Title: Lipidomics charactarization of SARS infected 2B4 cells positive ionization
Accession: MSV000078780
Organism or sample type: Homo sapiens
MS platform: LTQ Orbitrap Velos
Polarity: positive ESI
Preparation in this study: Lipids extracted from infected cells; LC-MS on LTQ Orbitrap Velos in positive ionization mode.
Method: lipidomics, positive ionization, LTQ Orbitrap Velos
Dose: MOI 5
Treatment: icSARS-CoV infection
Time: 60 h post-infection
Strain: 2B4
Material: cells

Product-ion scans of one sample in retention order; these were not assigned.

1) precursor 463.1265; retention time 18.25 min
Peak m/z & norm. int. \\
196.9564 & 30 \\
347.1761 & 9 \\
379.2765 & 9 \\
381.2179 & 28 \\
389.1892 & 85 \\
393.1505 & 17 \\
403.3062 & 9 \\
407.2233 & 80 \\
417.3782 & 40 \\
419.0892 & 15 \\
420.2650 & 47 \\
425.2415 & 11 \\
427.3035 & 33 \\
431.3852 & 42 \\
435.4126 & 43 \\
444.3643 & 9 \\
445.2822 & 100 \\
446.2199 & 23 \\

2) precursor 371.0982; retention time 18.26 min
Peak m/z & norm. int. \\
91.0568 & 8 \\
149.0437 & 2 \\
266.9968 & 4 \\
268.9766 & 5 \\
281.0494 & 2 \\
285.0076 & 71 \\
287.1621 & 32 \\
299.0596 & 4 \\
315.1568 & 100 \\
355.0671 & 28 \\

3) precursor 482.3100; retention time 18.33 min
Peak m/z & norm. int. \\
283.1419 & 5 \\
339.2802 & 19 \\
340.2961 & 16 \\
341.2910 & 100 \\
426.2852 & 5 \\
464.3256 & 16 \\
465.3751 & 19 \\

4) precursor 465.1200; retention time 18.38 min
Peak m/z & norm. int. \\
171.1288 & 93 \\
172.1244 & 59 \\
271.2359 & 17 \\
283.1506 & 24 \\
315.3091 & 7 \\
377.3171 & 6 \\
383.3685 & 7 \\
391.1502 & 31 \\
395.2084 & 19 \\
409.1953 & 29 \\
419.3261 & 14 \\
421.4172 & 5 \\
427.3233 & 7 \\
429.2885 & 8 \\
437.2906 & 7 \\
446.5070 & 7 \\
447.3450 & 55 \\
448.3477 & 100 \\

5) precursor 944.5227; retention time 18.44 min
Peak m/z & norm. int. \\
549.3391 & 45 \\
616.5640 & 10 \\
666.4841 & 10 \\
684.6212 & 16 \\
703.4146 & 33 \\
793.4308 & 37 \\
833.6235 & 52 \\
857.2001 & 17 \\
859.5854 & 14 \\
882.6038 & 10 \\
886.5375 & 14 \\
907.8419 & 19 \\
908.6336 & 14 \\
909.5621 & 21 \\
914.7145 & 14 \\
925.9635 & 20 \\
926.5968 & 100 \\
927.5310 & 35 \\

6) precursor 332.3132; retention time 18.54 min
Peak m/z & norm. int. \\
86.0623 & 1 \\
118.1370 & 1 \\
122.0119 & 15 \\
245.2229 & 1 \\
261.1226 & 1 \\
271.2729 & 1 \\
284.2536 & 23 \\
284.8783 & 1 \\
296.2729 & 1 \\
313.2726 & 1 \\
314.2941 & 15 \\
332.3101 & 100 \\

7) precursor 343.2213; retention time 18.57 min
Peak m/z & norm. int. \\
233.0986 & 7 \\
240.2424 & 9 \\
243.1700 & 4 \\
259.1367 & 6 \\
273.1740 & 5 \\
281.1584 & 6 \\
285.2940 & 6 \\
286.3299 & 8 \\
287.1337 & 31 \\
297.2405 & 10 \\
299.1985 & 5 \\
301.1311 & 5 \\
307.2068 & 20 \\
313.0720 & 5 \\
315.2188 & 76 \\
324.2803 & 7 \\
325.2044 & 100 \\
327.0881 & 10 \\

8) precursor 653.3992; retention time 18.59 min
Peak m/z & norm. int. \\
183.9668 & 33 \\
259.1075 & 15 \\
335.1469 & 32 \\
341.2904 & 16 \\
377.2506 & 15 \\
391.1060 & 61 \\
468.4018 & 9 \\
493.3407 & 14 \\
530.4382 & 15 \\
541.0631 & 14 \\
597.2668 & 80 \\
607.3320 & 14 \\
617.3558 & 15 \\
618.3393 & 17 \\
623.4671 & 13 \\
635.3202 & 100 \\
636.3303 & 70 \\
637.1885 & 19 \\

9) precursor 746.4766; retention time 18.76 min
Peak m/z & norm. int. \\
184.0335 & 49 \\
291.2494 & 4 \\
559.3664 & 3 \\
561.4193 & 6 \\
599.3205 & 48 \\
605.5800 & 71 \\
606.2727 & 3 \\
617.3518 & 100 \\
655.4248 & 61 \\
673.3278 & 42 \\
685.5111 & 5 \\
703.5070 & 7 \\
710.7838 & 4 \\
711.5182 & 58 \\
728.3212 & 19 \\
729.4668 & 35 \\
730.8380 & 5 \\
746.4771 & 12 \\

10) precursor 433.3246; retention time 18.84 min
Peak m/z & norm. int. \\
333.2133 & 100 \\
345.2246 & 5 \\
363.2041 & 66 \\
363.8072 & 3 \\
377.1648 & 3 \\
401.1639 & 3 \\
403.3067 & 16 \\
415.3088 & 24 \\
433.3303 & 59 \\

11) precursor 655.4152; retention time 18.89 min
Peak m/z & norm. int. \\
184.0198 & 9 \\
259.1236 & 13 \\
298.3340 & 4 \\
341.3152 & 2 \\
519.3358 & 4 \\
581.3828 & 9 \\
597.1023 & 2 \\
599.3307 & 32 \\
600.3658 & 3 \\
625.5497 & 2 \\
637.4801 & 100 \\
638.4240 & 6 \\

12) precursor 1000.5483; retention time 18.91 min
Peak m/z & norm. int. \\
265.1427 & 5 \\
327.1540 & 5 \\
457.2318 & 8 \\
475.3289 & 17 \\
549.3069 & 100 \\
549.9324 & 5 \\
569.3823 & 11 \\
741.4446 & 63 \\
759.3942 & 65 \\
793.3510 & 15 \\
833.5387 & 49 \\
965.4145 & 34 \\
982.5239 & 6 \\
983.4405 & 5 \\

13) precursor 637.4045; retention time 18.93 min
Peak m/z & norm. int. \\
183.9953 & 2 \\
188.0291 & 3 \\
203.0461 & 9 \\
259.1188 & 100 \\
260.1062 & 3 \\
379.2178 & 2 \\
581.3557 & 17 \\

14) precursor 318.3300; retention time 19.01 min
Peak m/z & norm. int. \\
106.0855 & 100 \\
107.0887 & 35 \\
108.0894 & 9 \\

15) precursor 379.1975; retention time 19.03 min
Peak m/z & norm. int. \\
195.0352 & 5 \\
196.0677 & 3 \\
219.1171 & 5 \\
267.1308 & 2 \\
304.2169 & 3 \\
305.1856 & 3 \\
319.2097 & 3 \\
323.1151 & 100 \\
333.2653 & 4 \\
337.2433 & 3 \\
343.1770 & 33 \\
344.1949 & 5 \\
346.1670 & 10 \\
347.1588 & 29 \\
351.1692 & 12 \\
360.2523 & 4 \\
361.2086 & 32 \\
362.1169 & 4 \\

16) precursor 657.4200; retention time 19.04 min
Peak m/z & norm. int. \\
299.3300 & 4 \\
341.2733 & 11 \\
516.4653 & 4 \\
521.5173 & 3 \\
572.4328 & 5 \\
583.4962 & 4 \\
597.3937 & 11 \\
598.7299 & 4 \\
599.4764 & 9 \\
601.3520 & 14 \\
611.5051 & 10 \\
621.4881 & 5 \\
622.4683 & 4 \\
627.4683 & 14 \\
639.3246 & 100 \\
640.2684 & 40 \\
641.2083 & 4 \\
648.4554 & 4 \\

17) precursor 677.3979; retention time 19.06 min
Peak m/z & norm. int. \\
183.9996 & 11 \\
377.2369 & 3 \\
604.4287 & 3 \\
617.4247 & 75 \\
618.1030 & 4 \\
621.4156 & 3 \\
647.4141 & 4 \\
659.3947 & 10 \\
660.4243 & 100 \\
661.0325 & 3 \\

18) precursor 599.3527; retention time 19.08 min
Peak m/z & norm. int. \\
184.0787 & 7 \\
259.1310 & 20 \\
265.1812 & 3 \\
313.3045 & 30 \\
339.2887 & 3 \\
470.2727 & 3 \\
475.4863 & 4 \\
487.3680 & 2 \\
539.2819 & 5 \\
543.2803 & 17 \\
553.3825 & 3 \\
563.3981 & 9 \\
564.3929 & 4 \\
569.2803 & 5 \\
581.3604 & 62 \\
582.2257 & 100 \\
590.1903 & 5 \\
590.9367 & 4 \\

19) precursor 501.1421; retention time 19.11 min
Peak m/z & norm. int. \\
127.1110 & 9 \\
233.1481 & 3 \\
279.1902 & 3 \\
303.2271 & 7 \\
304.2818 & 3 \\
340.0013 & 7 \\
349.2681 & 44 \\
431.1883 & 2 \\
431.3453 & 100 \\
459.2160 & 3 \\
465.2649 & 3 \\
471.2379 & 3 \\

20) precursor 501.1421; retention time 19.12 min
Peak m/z & norm. int. \\
304.2657 & 2 \\
339.9543 & 4 \\
349.2217 & 3 \\
397.2921 & 4 \\
398.2623 & 3 \\
431.3263 & 75 \\
431.9691 & 4 \\
441.2990 & 2 \\
445.2278 & 6 \\
465.2950 & 4 \\
482.5388 & 4 \\
484.0581 & 100 \\

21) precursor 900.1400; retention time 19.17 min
Peak m/z & norm. int. \\
339.9904 & 11 \\
341.0194 & 4 \\
342.0579 & 9 \\
496.3010 & 2 \\
498.1693 & 3 \\
524.1199 & 86 \\
525.1165 & 20 \\
526.1047 & 100 \\
542.1849 & 6 \\
543.3587 & 4 \\
544.2047 & 10 \\
639.5670 & 4 \\
640.5776 & 6 \\
715.5709 & 3 \\
815.6407 & 2 \\
882.8914 & 34 \\

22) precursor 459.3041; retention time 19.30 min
Peak m/z & norm. int. \\
264.1284 & 4 \\
290.1811 & 17 \\
308.1819 & 4 \\
311.1777 & 18 \\
325.1580 & 20 \\
336.3062 & 3 \\
339.1995 & 14 \\
353.2341 & 8 \\
366.2647 & 19 \\
367.2273 & 3 \\
383.2473 & 66 \\
396.2596 & 50 \\
399.1900 & 4 \\
403.2020 & 51 \\
413.3481 & 9 \\
423.2162 & 5 \\
441.2850 & 20 \\
442.3128 & 100 \\

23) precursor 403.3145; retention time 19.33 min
Peak m/z & norm. int. \\
143.0631 & 2 \\
251.1461 & 27 \\
303.2184 & 9 \\
315.2137 & 46 \\
321.2403 & 5 \\
329.1979 & 4 \\
333.2402 & 100 \\
343.1914 & 6 \\
347.1687 & 9 \\
385.2312 & 15 \\

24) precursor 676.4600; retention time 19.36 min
Peak m/z & norm. int. \\
119.0846 & 23 \\
120.0882 & 7 \\
184.0720 & 100 \\
267.1202 & 3 \\
314.2806 & 2 \\
337.9724 & 2 \\
380.1657 & 2 \\
387.7255 & 2 \\
391.3907 & 2 \\
469.0637 & 2 \\
517.0771 & 2 \\
527.2662 & 2 \\
533.5760 & 2 \\
574.2922 & 2 \\
585.1949 & 2 \\
669.6341 & 2 \\

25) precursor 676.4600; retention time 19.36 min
Peak m/z & norm. int. \\
184.0042 & 30 \\
477.2578 & 4 \\
529.3013 & 4 \\
545.2668 & 9 \\
546.2670 & 48 \\
547.2896 & 54 \\
563.2755 & 4 \\
564.2612 & 16 \\
584.4004 & 3 \\
585.3817 & 12 \\
601.3704 & 6 \\
602.4384 & 47 \\
603.3489 & 100 \\
604.3137 & 3 \\
641.4324 & 28 \\
657.8084 & 2 \\
658.8000 & 25 \\
659.4639 & 81 \\

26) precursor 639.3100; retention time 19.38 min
Peak m/z & norm. int. \\
219.1726 & 58 \\
337.0212 & 8 \\
338.0248 & 7 \\
339.0260 & 3 \\
393.0831 & 11 \\
394.0865 & 14 \\
395.0883 & 9 \\
470.1171 & 8 \\
471.1196 & 6 \\
525.1762 & 11 \\
526.1801 & 45 \\
527.1824 & 47 \\
527.2966 & 11 \\
581.2382 & 7 \\
582.2422 & 69 \\
583.2451 & 100 \\
583.3579 & 17 \\
639.3090 & 9 \\

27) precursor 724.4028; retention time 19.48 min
Peak m/z & norm. int. \\
259.1774 & 4 \\
361.2350 & 31 \\
364.2177 & 100 \\
583.3444 & 6 \\
600.5396 & 4 \\
626.5617 & 4 \\
637.3062 & 13 \\
664.4514 & 3 \\
665.4487 & 4 \\
668.4824 & 8 \\
675.4569 & 5 \\
677.4708 & 4 \\
681.4893 & 3 \\
688.7134 & 3 \\
689.5492 & 5 \\
690.5143 & 5 \\
706.4718 & 51 \\
707.4823 & 29 \\

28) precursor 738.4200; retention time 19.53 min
Peak m/z & norm. int. \\
184.0646 & 7 \\
263.2479 & 8 \\
361.2692 & 7 \\
378.3196 & 17 \\
553.4350 & 16 \\
597.4438 & 18 \\
637.2869 & 100 \\
638.0175 & 7 \\
640.4827 & 16 \\
664.2996 & 7 \\
665.3737 & 7 \\
679.4766 & 6 \\
682.3636 & 11 \\
695.6566 & 6 \\
702.4090 & 10 \\
703.3651 & 16 \\
720.3419 & 94 \\
721.4452 & 23 \\

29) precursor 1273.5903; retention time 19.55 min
Peak m/z & norm. int. \\
469.2081 & 2 \\
525.1707 & 14 \\
581.2119 & 40 \\
637.2741 & 100 \\

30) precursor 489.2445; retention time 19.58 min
Peak m/z & norm. int. \\
307.1631 & 5 \\
359.1526 & 7 \\
377.2072 & 3 \\
400.2119 & 3 \\
401.0258 & 5 \\
415.1902 & 20 \\
419.3194 & 6 \\
429.4987 & 3 \\
433.1962 & 100 \\
443.3427 & 3 \\
453.3017 & 31 \\
454.3744 & 3 \\
457.2962 & 3 \\
461.3552 & 3 \\
470.3074 & 2 \\
471.2838 & 51 \\
472.3691 & 8 \\
480.5177 & 7 \\

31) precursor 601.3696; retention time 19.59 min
Peak m/z & norm. int. \\
263.1465 & 7 \\
265.2051 & 6 \\
313.3152 & 6 \\
317.1972 & 4 \\
319.2996 & 6 \\
339.3276 & 4 \\
341.2827 & 11 \\
351.2032 & 15 \\
527.3588 & 4 \\
529.3063 & 17 \\
531.4121 & 5 \\
545.4140 & 14 \\
565.4426 & 12 \\
566.3282 & 7 \\
571.3269 & 100 \\
583.3203 & 33 \\
584.3104 & 41 \\
592.7690 & 6 \\

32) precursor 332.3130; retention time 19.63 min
Peak m/z & norm. int. \\
74.1075 & 6 \\
86.0861 & 3 \\
118.0928 & 3 \\
122.0127 & 100 \\
261.1135 & 5 \\
262.1736 & 2 \\
270.2510 & 5 \\
271.2052 & 3 \\
275.2818 & 2 \\
276.2125 & 2 \\
284.2751 & 86 \\
285.1611 & 2 \\
288.2980 & 3 \\
296.3238 & 3 \\
313.2384 & 10 \\
314.2733 & 64 \\
315.2021 & 4 \\

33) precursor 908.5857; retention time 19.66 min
Peak m/z & norm. int. \\
529.2521 & 11 \\
534.3388 & 11 \\
569.8778 & 13 \\
582.4818 & 11 \\
647.5635 & 12 \\
648.5147 & 100 \\
675.6316 & 11 \\
705.6774 & 11 \\
723.6882 & 11 \\
767.6745 & 13 \\
821.5968 & 19 \\
824.5204 & 19 \\
852.4180 & 21 \\
862.6489 & 19 \\
872.5351 & 12 \\
873.5197 & 46 \\
890.5145 & 89 \\
891.6335 & 67 \\

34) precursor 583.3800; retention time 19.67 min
Peak m/z & norm. int. \\
219.1423 & 100 \\
510.2713 & 3 \\
526.2063 & 11 \\
527.2314 & 63 \\
565.3807 & 2 \\
566.3608 & 3 \\

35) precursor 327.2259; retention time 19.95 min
Peak m/z & norm. int. \\
135.0101 & 6 \\
175.0204 & 8 \\
215.1589 & 9 \\
243.1360 & 5 \\
245.1021 & 11 \\
251.0058 & 25 \\
253.1847 & 7 \\
257.2380 & 6 \\
261.2909 & 6 \\
267.1825 & 10 \\
271.1351 & 60 \\
281.2647 & 15 \\
283.2808 & 9 \\
285.2537 & 14 \\
291.1655 & 12 \\
295.2436 & 6 \\
299.1805 & 17 \\
309.1564 & 100 \\

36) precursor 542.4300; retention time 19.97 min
Peak m/z & norm. int. \\
195.0837 & 36 \\
196.1064 & 29 \\
197.1802 & 6 \\
281.1503 & 57 \\
282.1614 & 78 \\
283.1519 & 33 \\
358.2249 & 50 \\
359.2180 & 100 \\
360.2065 & 54 \\
367.2199 & 12 \\
486.3173 & 7 \\
494.4514 & 4 \\
495.3871 & 5 \\
506.1630 & 4 \\
507.3312 & 9 \\
523.4176 & 8 \\
524.3888 & 23 \\
525.3325 & 35 \\

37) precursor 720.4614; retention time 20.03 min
Peak m/z & norm. int. \\
183.9915 & 66 \\
259.1842 & 11 \\
535.4653 & 10 \\
543.2836 & 14 \\
579.5386 & 14 \\
581.4104 & 4 \\
594.5577 & 4 \\
599.3629 & 18 \\
617.5348 & 4 \\
637.5170 & 77 \\
655.4025 & 100 \\
656.4673 & 4 \\
660.4625 & 5 \\
671.5684 & 8 \\
684.4250 & 23 \\
685.3942 & 7 \\
702.4473 & 33 \\
703.3954 & 16 \\

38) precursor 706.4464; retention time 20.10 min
Peak m/z & norm. int. \\
184.0175 & 71 \\
184.9628 & 3 \\
249.1914 & 3 \\
349.3132 & 4 \\
521.3410 & 17 \\
559.3089 & 13 \\
565.5285 & 7 \\
576.3657 & 5 \\
577.2806 & 100 \\
578.3177 & 2 \\
612.0753 & 3 \\
633.4560 & 7 \\
646.5513 & 2 \\
670.6830 & 4 \\
671.3774 & 5 \\
688.4167 & 33 \\
689.4480 & 30 \\
698.0815 & 3 \\

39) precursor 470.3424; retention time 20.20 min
Peak m/z & norm. int. \\
270.2446 & 40 \\
288.1550 & 10 \\
298.3114 & 3 \\
304.3641 & 3 \\
316.3041 & 8 \\
410.2565 & 3 \\
414.0592 & 14 \\
415.1968 & 2 \\
424.3065 & 3 \\
426.4252 & 3 \\
432.2617 & 5 \\
434.3056 & 5 \\
451.3571 & 3 \\
452.3240 & 100 \\
453.2612 & 14 \\

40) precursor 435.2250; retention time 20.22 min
Peak m/z & norm. int. \\
305.0815 & 5 \\
323.0829 & 18 \\
361.1508 & 25 \\
379.1258 & 100 \\
379.7432 & 4 \\
417.2231 & 15 \\

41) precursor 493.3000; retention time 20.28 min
Peak m/z & norm. int. \\
109.1003 & 4 \\
135.0793 & 17 \\
184.0719 & 100 \\
195.1365 & 9 \\
209.1155 & 7 \\
324.1046 & 4 \\
324.2142 & 10 \\
325.1072 & 3 \\
325.2179 & 3 \\
362.1568 & 4 \\
363.1583 & 5 \\
380.1669 & 14 \\
381.1698 & 21 \\
385.3043 & 3 \\
419.2202 & 4 \\
436.2289 & 7 \\
437.2321 & 27 \\
493.2947 & 25 \\

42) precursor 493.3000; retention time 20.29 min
Peak m/z & norm. int. \\
184.0162 & 18 \\
324.1597 & 3 \\
325.1509 & 3 \\
380.1470 & 5 \\
381.1430 & 5 \\
418.2454 & 3 \\
419.2234 & 4 \\
435.2522 & 4 \\
436.2259 & 37 \\
437.2019 & 100 \\
437.9114 & 5 \\
475.3043 & 5 \\
476.2701 & 4 \\

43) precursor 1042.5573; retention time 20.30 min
Peak m/z & norm. int. \\
289.1695 & 12 \\
327.2632 & 3 \\
444.4650 & 2 \\
493.2297 & 42 \\
493.8656 & 3 \\
573.3935 & 13 \\
589.1740 & 2 \\
737.3223 & 3 \\
759.3395 & 3 \\
777.3986 & 100 \\
778.1100 & 5 \\
857.4138 & 20 \\
927.4849 & 7 \\
996.2816 & 3 \\
996.9358 & 3 \\
1007.5934 & 2 \\
1024.7352 & 9 \\
1025.5856 & 14 \\

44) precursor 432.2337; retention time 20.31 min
Peak m/z & norm. int. \\
98.9834 & 57 \\
165.0894 & 12 \\
179.0663 & 10 \\
249.1434 & 100 \\
250.1470 & 14 \\
270.2769 & 50 \\
279.1539 & 16 \\
279.1888 & 10 \\
288.2862 & 11 \\
303.2274 & 10 \\
331.2219 & 33 \\
332.2243 & 14 \\
333.2353 & 22 \\
349.2316 & 81 \\
350.2351 & 28 \\
361.2684 & 18 \\
403.3144 & 20 \\
414.0771 & 10 \\

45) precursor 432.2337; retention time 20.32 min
Peak m/z & norm. int. \\
270.2306 & 9 \\
273.2010 & 8 \\
289.1107 & 55 \\
317.2469 & 8 \\
320.8872 & 14 \\
322.8754 & 13 \\
331.2163 & 9 \\
349.2601 & 27 \\
350.2068 & 10 \\
361.3253 & 15 \\
372.3029 & 7 \\
375.3061 & 7 \\
376.2612 & 14 \\
403.4133 & 11 \\
404.3680 & 7 \\
413.2675 & 9 \\
414.2454 & 45 \\
415.2178 & 100 \\

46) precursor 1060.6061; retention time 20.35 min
Peak m/z & norm. int. \\
251.0696 & 6 \\
265.1461 & 3 \\
457.2026 & 2 \\
493.2761 & 2 \\
535.2673 & 29 \\
549.3675 & 24 \\
609.3400 & 3 \\
741.4218 & 3 \\
777.4550 & 5 \\
779.4230 & 3 \\
793.3717 & 3 \\
819.4107 & 86 \\
833.4138 & 100 \\
999.6458 & 2 \\
1025.5964 & 2 \\
1042.4536 & 8 \\
1043.5933 & 20 \\

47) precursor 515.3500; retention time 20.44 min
Peak m/z & norm. int. \\
386.1872 & 4 \\
441.2980 & 25 \\
442.2852 & 100 \\
444.3504 & 3 \\
459.2670 & 4 \\
497.4767 & 6 \\
498.3232 & 13 \\

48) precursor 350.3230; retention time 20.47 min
Peak m/z & norm. int. \\
281.1456 & 3 \\
294.1934 & 4 \\
295.1741 & 9 \\
304.2770 & 3 \\
315.3437 & 8 \\
322.2820 & 2 \\
332.2303 & 22 \\
333.2793 & 100 \\

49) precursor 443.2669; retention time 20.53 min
Peak m/z & norm. int. \\
270.2360 & 2 \\
288.2686 & 5 \\
316.1955 & 2 \\
317.1722 & 2 \\
337.1841 & 1 \\
369.2861 & 2 \\
373.1999 & 2 \\
383.2370 & 2 \\
386.2126 & 4 \\
387.1920 & 60 \\
388.1833 & 6 \\
397.3731 & 2 \\
407.2535 & 2 \\
415.3333 & 2 \\
424.4161 & 2 \\
425.3050 & 20 \\
426.2831 & 3 \\
443.2664 & 100 \\

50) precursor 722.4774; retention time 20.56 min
Peak m/z & norm. int. \\
177.0219 & 100 \\
184.0864 & 2 \\
221.1268 & 4 \\
291.1830 & 7 \\
309.1205 & 3 \\
335.2554 & 4 \\
364.1820 & 4 \\
624.4839 & 3 \\
662.4799 & 13 \\
686.5068 & 4 \\
704.4324 & 12 \\
705.4548 & 52 \\
706.1553 & 2 \\

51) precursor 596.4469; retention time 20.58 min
Peak m/z & norm. int. \\
140.9660 & 3 \\
237.0637 & 5 \\
281.0698 & 21 \\
293.1075 & 3 \\
304.2234 & 3 \\
337.1452 & 100 \\
338.1806 & 4 \\
414.2129 & 24 \\
455.3631 & 3 \\
578.3161 & 10 \\
579.2411 & 3 \\

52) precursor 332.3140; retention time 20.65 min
Peak m/z & norm. int. \\
74.0418 & 8 \\
86.0585 & 4 \\
91.1054 & 4 \\
118.0440 & 5 \\
122.0288 & 100 \\
240.2313 & 25 \\
261.1748 & 4 \\
270.2079 & 14 \\
271.2226 & 5 \\
276.1048 & 4 \\
284.2470 & 82 \\
288.2743 & 3 \\
296.2885 & 5 \\
313.2736 & 11 \\
314.2686 & 67 \\
315.2020 & 8 \\

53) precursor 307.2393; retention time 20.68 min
Peak m/z & norm. int. \\
145.0321 & 15 \\
195.0587 & 13 \\
201.0967 & 48 \\
237.1194 & 2 \\
249.1236 & 3 \\
251.0435 & 100 \\
289.1702 & 10 \\
290.1843 & 3 \\

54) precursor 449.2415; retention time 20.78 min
Peak m/z & norm. int. \\
243.0764 & 4 \\
283.1438 & 2 \\
285.1229 & 5 \\
300.1467 & 8 \\
301.1541 & 4 \\
337.1174 & 16 \\
393.1795 & 98 \\
403.1743 & 5 \\
413.2993 & 8 \\
417.2152 & 2 \\
449.2405 & 100 \\

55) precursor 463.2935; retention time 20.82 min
Peak m/z & norm. int. \\
333.1290 & 3 \\
351.1354 & 5 \\
363.2076 & 2 \\
389.1867 & 68 \\
389.8385 & 3 \\
407.1881 & 100 \\
407.8093 & 4 \\
445.2538 & 58 \\
445.9918 & 3 \\

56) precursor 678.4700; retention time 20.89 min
Peak m/z & norm. int. \\
177.0467 & 73 \\
184.0372 & 12 \\
291.2914 & 4 \\
335.2984 & 3 \\
617.4431 & 3 \\
618.5440 & 15 \\
660.4894 & 6 \\
661.4844 & 100 \\

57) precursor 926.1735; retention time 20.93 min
Peak m/z & norm. int. \\
339.9495 & 9 \\
524.1373 & 3 \\
552.1063 & 100 \\
552.7286 & 4 \\
570.1136 & 11 \\
665.5289 & 6 \\
666.5155 & 3 \\
909.0627 & 10 \\

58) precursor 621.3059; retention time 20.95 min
Peak m/z & norm. int. \\
415.1501 & 3 \\
565.2690 & 100 \\
566.2678 & 27 \\
603.4399 & 3 \\

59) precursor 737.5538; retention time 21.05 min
Peak m/z & norm. int. \\
184.0506 & 11 \\
263.2493 & 18 \\
397.2087 & 11 \\
453.1802 & 14 \\
495.4874 & 13 \\
552.5850 & 10 \\
639.6076 & 35 \\
677.4479 & 13 \\
679.4099 & 12 \\
681.3907 & 11 \\
688.2623 & 12 \\
693.4241 & 10 \\
701.5383 & 24 \\
702.4866 & 11 \\
707.5855 & 12 \\
719.3580 & 78 \\
720.4205 & 100 \\
721.6066 & 19 \\

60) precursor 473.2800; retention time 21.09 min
Peak m/z & norm. int. \\
151.1019 & 3 \\
163.1056 & 4 \\
311.1390 & 37 \\
323.1350 & 8 \\
365.2149 & 2 \\
389.2083 & 100 \\
389.8392 & 5 \\
399.2133 & 10 \\
403.2295 & 2 \\
417.2257 & 30 \\
437.2407 & 2 \\
455.2662 & 29 \\

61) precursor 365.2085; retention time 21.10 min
Peak m/z & norm. int. \\
213.1636 & 3 \\
253.1946 & 9 \\
255.2032 & 4 \\
267.2268 & 3 \\
269.1881 & 3 \\
281.1301 & 4 \\
295.2412 & 4 \\
299.2449 & 5 \\
307.1440 & 4 \\
308.1062 & 13 \\
309.1548 & 100 \\
319.2902 & 5 \\
323.2952 & 5 \\
327.2676 & 5 \\
329.2320 & 10 \\
337.2407 & 11 \\
347.2862 & 43 \\
348.2594 & 9 \\

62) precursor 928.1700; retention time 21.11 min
Peak m/z & norm. int. \\
339.9663 & 9 \\
342.0127 & 5 \\
552.1729 & 73 \\
553.1743 & 28 \\
554.1614 & 100 \\
570.1248 & 7 \\
571.1805 & 2 \\
572.2554 & 10 \\
667.6496 & 5 \\
668.7229 & 4 \\
909.7588 & 2 \\
911.0477 & 19 \\

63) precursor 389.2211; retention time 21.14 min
Peak m/z & norm. int. \\
129.0689 & 12 \\
270.2383 & 5 \\
298.2616 & 14 \\
299.3485 & 5 \\
314.3362 & 3 \\
315.2012 & 21 \\
319.2614 & 3 \\
331.3086 & 3 \\
332.2469 & 25 \\
333.1565 & 59 \\
334.1137 & 5 \\
343.1811 & 6 \\
353.2619 & 3 \\
361.3186 & 4 \\
370.2874 & 9 \\
371.2339 & 32 \\
372.1614 & 4 \\
389.2187 & 100 \\

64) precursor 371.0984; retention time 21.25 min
Peak m/z & norm. int. \\
91.0568 & 12 \\
149.0436 & 3 \\
266.9971 & 6 \\
268.9765 & 8 \\
281.0495 & 3 \\
285.0075 & 100 \\
299.0591 & 5 \\
315.1568 & 13 \\
339.0366 & 2 \\
353.2437 & 2 \\
355.0669 & 39 \\

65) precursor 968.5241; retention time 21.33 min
Peak m/z & norm. int. \\
289.1652 & 4 \\
419.4202 & 4 \\
475.2535 & 2 \\
493.1779 & 6 \\
573.3898 & 18 \\
702.4814 & 3 \\
703.4566 & 100 \\
704.4817 & 3 \\
708.7007 & 3 \\
759.5543 & 2 \\
817.4792 & 17 \\
835.5263 & 3 \\
853.5873 & 4 \\
856.6171 & 2 \\
857.5315 & 40 \\
950.7833 & 18 \\
951.5591 & 42 \\
959.9468 & 3 \\

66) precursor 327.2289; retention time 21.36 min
Peak m/z & norm. int. \\
133.1258 & 4 \\
134.9753 & 11 \\
215.1009 & 14 \\
245.1814 & 4 \\
250.9710 & 15 \\
253.2648 & 8 \\
257.2303 & 4 \\
267.2747 & 4 \\
271.1436 & 66 \\
281.1789 & 6 \\
285.2056 & 9 \\
291.2512 & 5 \\
298.2863 & 12 \\
299.2136 & 14 \\
308.2489 & 6 \\
309.2010 & 64 \\
310.2527 & 11 \\
327.2325 & 100 \\

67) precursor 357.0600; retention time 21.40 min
Peak m/z & norm. int. \\
164.1089 & 8 \\
177.1183 & 9 \\
180.0906 & 86 \\
181.0761 & 22 \\
192.1017 & 45 \\
193.0759 & 18 \\
239.2041 & 7 \\
267.0266 & 7 \\
268.0273 & 7 \\
268.9871 & 24 \\
299.2055 & 10 \\
300.1738 & 100 \\
301.1749 & 73 \\
309.2700 & 7 \\
329.2722 & 6 \\
338.3065 & 8 \\
339.2699 & 32 \\
341.2299 & 7 \\

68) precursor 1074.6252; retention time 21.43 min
Peak m/z & norm. int. \\
265.1804 & 5 \\
325.1259 & 2 \\
525.3648 & 3 \\
549.2939 & 31 \\
747.5056 & 2 \\
833.4744 & 100 \\
834.3134 & 6 \\
871.4581 & 2 \\
909.4781 & 2 \\
971.4106 & 2 \\
983.5237 & 2 \\
989.4835 & 2 \\
1011.7976 & 5 \\
1018.5936 & 2 \\
1028.7006 & 3 \\
1039.6918 & 3 \\
1056.7703 & 8 \\
1057.7487 & 14 \\

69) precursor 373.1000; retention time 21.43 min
Peak m/z & norm. int. \\
139.0716 & 15 \\
151.0714 & 19 \\
209.1492 & 11 \\
221.1492 & 100 \\
233.1494 & 7 \\
267.2654 & 6 \\
269.2444 & 7 \\
285.0070 & 6 \\
287.0039 & 21 \\
291.2267 & 41 \\
303.2267 & 60 \\
316.1595 & 11 \\
317.1307 & 6 \\
317.1656 & 8 \\
327.2275 & 15 \\
355.2616 & 6 \\
357.0627 & 6 \\
373.1036 & 7 \\

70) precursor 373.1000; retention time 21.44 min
Peak m/z & norm. int. \\
221.1831 & 3 \\
263.1917 & 2 \\
267.1177 & 2 \\
271.1655 & 5 \\
288.3256 & 2 \\
289.2389 & 2 \\
303.1887 & 15 \\
315.1295 & 3 \\
316.1234 & 6 \\
317.1349 & 16 \\
327.1768 & 9 \\
337.2953 & 3 \\
345.2524 & 5 \\
354.2402 & 6 \\
355.2122 & 25 \\
356.1573 & 4 \\
357.0275 & 100 \\
357.8292 & 2 \\

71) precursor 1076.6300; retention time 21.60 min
Peak m/z & norm. int. \\
265.1856 & 6 \\
266.1493 & 5 \\
549.4326 & 13 \\
550.3735 & 21 \\
551.3729 & 14 \\
742.4716 & 2 \\
743.5241 & 2 \\
794.5515 & 3 \\
795.5081 & 3 \\
833.5190 & 13 \\
834.5377 & 52 \\
835.4969 & 100 \\
1058.6997 & 3 \\
1059.6589 & 14 \\

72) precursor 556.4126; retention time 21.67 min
Peak m/z & norm. int. \\
169.0355 & 3 \\
197.0343 & 5 \\
241.0555 & 5 \\
270.2445 & 88 \\
286.2271 & 3 \\
296.1874 & 2 \\
297.1467 & 100 \\
304.2435 & 5 \\
374.2133 & 17 \\
415.2838 & 12 \\
500.3470 & 4 \\
512.4285 & 2 \\
538.3091 & 13 \\
539.3997 & 14 \\
547.6011 & 2 \\

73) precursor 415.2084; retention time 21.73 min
Peak m/z & norm. int. \\
91.0529 & 3 \\
119.0293 & 100 \\
126.9615 & 7 \\
133.0147 & 5 \\
247.0457 & 3 \\
270.2477 & 4 \\
277.0710 & 7 \\
279.0756 & 4 \\
295.0835 & 29 \\
359.1476 & 2 \\
397.2687 & 6 \\

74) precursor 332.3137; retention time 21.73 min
Peak m/z & norm. int. \\
91.0536 & 6 \\
118.0854 & 5 \\
122.0803 & 28 \\
240.2668 & 11 \\
270.2769 & 2 \\
284.2926 & 45 \\
314.3031 & 5 \\
332.3108 & 100 \\
